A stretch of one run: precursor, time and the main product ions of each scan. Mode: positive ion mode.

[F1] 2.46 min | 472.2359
86.095;15
130.090;14
151.160;15
215.139;100
216.143;21
228.138;23
229.124;24
327.147;15
355.153;16
358.138;19

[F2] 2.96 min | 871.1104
279.129;11
313.060;69
314.063;13
342.134;13
356.101;100
357.102;20
431.181;15
432.242;11
523.296;11
670.304;21

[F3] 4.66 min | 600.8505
86.094;38
120.084;32
159.089;27
200.138;32
228.134;67
313.221;27
341.216;100
425.236;31
441.287;27
442.261;24

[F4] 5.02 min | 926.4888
76.990;11
120.098;11
136.074;24
204.084;12
378.694;12
540.291;11
632.852;12
789.295;12
922.004;100
923.015;46

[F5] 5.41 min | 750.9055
101.069;15
125.105;15
136.074;25
182.080;14
232.746;19
242.146;15
269.229;16
365.278;100
366.280;23
573.293;15

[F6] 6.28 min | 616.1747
152.014;16
283.021;12
311.250;13
337.271;68
338.274;19
436.175;18
457.228;23
557.156;25
558.167;16
616.177;100

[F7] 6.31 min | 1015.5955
104.109;5
184.073;11
438.194;6
476.313;17
494.321;100
494.390;8
495.328;22
516.305;14
517.308;8
523.325;5

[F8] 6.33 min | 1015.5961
184.069;20
361.275;18
439.248;15
494.321;100
495.326;43
496.337;18
504.333;16
516.310;24
517.304;22
540.309;14

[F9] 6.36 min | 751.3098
123.114;7
135.114;8
136.075;8
261.133;8
337.104;43
338.103;18
437.194;100
438.192;37
439.199;10
695.445;15

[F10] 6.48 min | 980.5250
104.106;17
361.273;12
478.288;26
502.290;24
503.295;16
507.246;14
542.324;12
566.320;100
567.321;23
568.325;15

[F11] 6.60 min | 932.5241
159.092;3
339.300;4
442.742;3
459.247;15
460.247;5
471.250;3
518.170;3
518.322;100
519.323;27
520.325;5

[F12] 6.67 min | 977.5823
313.273;38
314.279;9
339.288;31
340.292;7
393.237;13
436.282;36
437.283;9
454.293;100
455.296;35
456.295;8

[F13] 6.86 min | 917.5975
216.062;10
339.286;47
340.296;16
438.295;47
439.297;16
462.293;17
463.296;11
480.306;100
481.309;45
522.353;10

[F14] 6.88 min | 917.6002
86.104;23
266.284;27
339.288;43
438.292;26
462.292;100
480.309;72
481.314;62
482.360;46
522.351;38
544.331;44

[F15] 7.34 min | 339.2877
93.072;10
147.079;12
252.263;9
263.803;12
264.270;100
264.309;11
265.273;9
273.220;10
282.118;11
296.154;11

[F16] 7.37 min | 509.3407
97.102;14
125.001;17
155.007;14
207.114;15
295.006;14
339.318;17
364.280;20
367.321;44
368.327;19
507.329;100

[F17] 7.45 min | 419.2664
108.105;79
115.930;54
123.121;71
133.036;59
155.006;77
158.931;84
176.071;66
258.033;69
318.191;74
335.170;100

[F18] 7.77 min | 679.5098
184.073;18
342.147;3
350.263;6
351.250;100
352.254;17
353.261;9
366.222;3
379.244;3
452.349;3
613.160;3

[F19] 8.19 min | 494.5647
103.054;12
104.116;13
140.067;12
156.960;12
205.108;12
255.148;13
267.194;18
322.339;16
460.903;12
494.563;100

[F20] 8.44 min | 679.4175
109.103;7
184.075;39
185.075;6
219.131;6
267.116;10
349.208;21
350.216;8
417.258;6
471.233;6
679.417;100

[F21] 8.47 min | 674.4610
184.072;33
267.121;84
268.123;24
269.130;26
323.185;100
324.184;26
433.183;26
489.246;34
490.253;26
527.302;51

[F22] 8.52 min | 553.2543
119.086;7
121.096;4
167.142;5
285.009;4
376.272;5
405.167;4
419.190;11
420.184;5
550.616;6
553.255;100

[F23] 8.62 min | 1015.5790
283.180;7
379.281;27
380.284;14
659.284;100
660.289;48
677.299;8
754.544;7
780.557;10
806.551;8
812.503;7

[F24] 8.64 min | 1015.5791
212.044;11
252.071;8
379.281;34
380.299;11
659.288;100
660.300;32
661.295;11
677.287;13
782.538;13
790.548;9

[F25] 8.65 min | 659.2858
85.074;13
138.140;12
277.122;15
311.252;12
325.212;12
385.175;11
405.294;12
414.850;15
583.254;15
659.284;100

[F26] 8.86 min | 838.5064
142.069;14
146.981;20
184.071;100
636.518;17
651.531;22
721.476;15
780.544;24
781.516;19
781.569;21
782.507;14

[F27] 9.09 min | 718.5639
67.069;4
86.095;4
159.077;4
184.073;100
184.122;4
185.079;14
239.236;6
265.250;6
577.515;16
578.524;6

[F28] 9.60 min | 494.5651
176.116;4
211.067;4
242.287;8
254.047;4
270.317;3
337.234;4
382.188;4
421.162;4
491.368;3
494.565;100

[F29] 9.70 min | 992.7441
89.061;22
133.085;100
177.110;24
178.114;22
223.157;20
309.204;20
385.370;21
621.315;39
643.293;26
992.751;51

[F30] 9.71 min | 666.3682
223.051;13
279.116;26
335.177;23
433.155;18
453.117;15
509.190;42
565.242;27
621.307;100
622.316;48
623.308;15

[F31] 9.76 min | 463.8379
83.087;54
89.057;100
133.087;65
144.071;58
177.113;53
188.109;52
216.116;51
221.138;82
382.153;52
437.242;53

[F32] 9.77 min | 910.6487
184.072;28
221.059;25
283.013;23
772.520;29
780.554;31
782.552;32
907.464;25
908.503;25
908.716;27
910.645;100

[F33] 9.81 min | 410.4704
164.101;9
165.172;9
172.111;9
209.162;9
214.250;9
259.158;9
327.107;10
365.317;11
382.436;10
410.468;100

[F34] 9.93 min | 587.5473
195.009;13
216.920;11
242.852;11
261.860;12
287.199;13
309.168;11
321.911;12
429.756;14
538.583;11
587.548;100

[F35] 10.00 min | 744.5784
95.086;8
164.009;7
184.073;100
185.077;10
601.513;8
603.537;21
604.547;13
605.487;11
703.466;8
744.587;8

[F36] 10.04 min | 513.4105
253.161;10
269.241;10
294.317;10
300.323;12
327.345;10
410.364;10
429.286;10
466.482;10
511.570;17
513.410;100

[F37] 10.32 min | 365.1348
144.086;95
183.193;88
184.897;77
188.942;78
194.987;85
198.862;83
256.264;92
264.275;89
284.290;100
325.664;83

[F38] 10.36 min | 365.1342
95.083;86
160.031;77
162.995;100
169.088;99
171.116;62
184.888;62
189.929;70
226.953;83
233.107;70
279.107;77

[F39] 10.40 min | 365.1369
158.962;100
159.112;67
174.146;87
258.158;67
318.153;73
319.338;49
320.156;39
324.123;52
324.148;88
363.244;91

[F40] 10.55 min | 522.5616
80.949;7
147.009;7
265.900;7
270.276;20
272.278;7
298.348;7
430.287;7
461.104;7
465.310;9
522.562;100

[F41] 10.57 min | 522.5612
85.098;7
90.977;7
176.069;7
177.014;7
190.017;7
270.284;11
310.116;6
322.350;7
360.300;7
522.560;100

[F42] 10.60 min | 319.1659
124.038;15
191.065;16
197.094;19
213.114;35
237.112;17
238.109;18
242.057;15
261.108;17
263.710;19
319.168;100

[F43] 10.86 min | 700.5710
184.072;53
264.265;100
265.272;16
280.262;18
282.277;16
339.291;33
345.242;16
502.484;18
521.504;24
683.554;16

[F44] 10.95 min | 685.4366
218.918;12
264.103;13
310.921;14
314.849;12
412.318;12
515.812;13
618.526;12
682.576;13
683.314;14
685.434;100

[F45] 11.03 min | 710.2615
607.385;20
651.197;16
667.237;100
667.335;17
668.246;48
669.233;90
670.235;16
686.275;19
687.250;16
708.265;24

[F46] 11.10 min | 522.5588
90.978;37
119.937;36
158.960;34
184.883;33
216.922;100
218.918;49
226.950;57
227.966;35
274.242;36
518.950;35

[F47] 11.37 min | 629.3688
104.012;12
123.050;12
158.961;14
159.996;12
162.036;13
184.886;14
278.902;14
295.122;12
405.949;13
629.371;100

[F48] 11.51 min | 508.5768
100.075;33
170.960;34
176.065;100
188.054;33
190.031;38
241.062;35
254.197;35
256.263;42
284.296;56
312.337;35

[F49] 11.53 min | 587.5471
52.920;15
158.962;33
168.934;15
216.923;28
254.891;16
265.910;14
325.040;15
367.113;14
585.596;15
587.547;100

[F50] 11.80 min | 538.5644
88.076;16
95.083;15
124.114;16
171.004;14
206.888;15
223.255;17
254.285;34
282.285;19
284.293;20
536.574;100

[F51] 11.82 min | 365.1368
90.977;100
107.086;56
162.995;75
202.000;52
202.896;48
231.123;48
236.140;44
241.149;54
285.057;53
287.280;44

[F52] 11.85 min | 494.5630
77.039;14
104.010;13
135.078;13
181.004;16
184.886;19
242.842;23
268.122;16
280.244;15
310.848;15
494.565;100

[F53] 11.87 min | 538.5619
82.950;11
218.004;16
247.727;12
281.289;22
282.278;46
283.281;18
284.290;22
293.856;12
299.303;15
536.573;100

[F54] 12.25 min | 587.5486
134.020;7
166.124;8
190.016;7
216.920;9
256.252;6
288.160;7
327.832;7
459.322;10
569.232;6
587.553;100

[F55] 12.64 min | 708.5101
439.204;8
495.264;42
496.268;15
551.326;76
552.329;33
607.389;100
608.391;30
663.453;82
664.458;38
665.467;16

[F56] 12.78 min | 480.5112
133.089;14
158.961;19
162.996;19
214.095;13
216.921;35
218.922;19
226.953;17
376.295;14
415.124;13
480.514;100

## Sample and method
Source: Homo sapiens
Instrument: maXis
Study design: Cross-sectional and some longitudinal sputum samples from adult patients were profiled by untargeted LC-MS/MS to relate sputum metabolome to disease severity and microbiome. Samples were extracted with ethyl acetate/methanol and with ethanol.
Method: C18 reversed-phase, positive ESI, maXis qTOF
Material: sputum
Data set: Cross Sectional CF Sputum Samples
Tags: cystic fibrosis, sputum
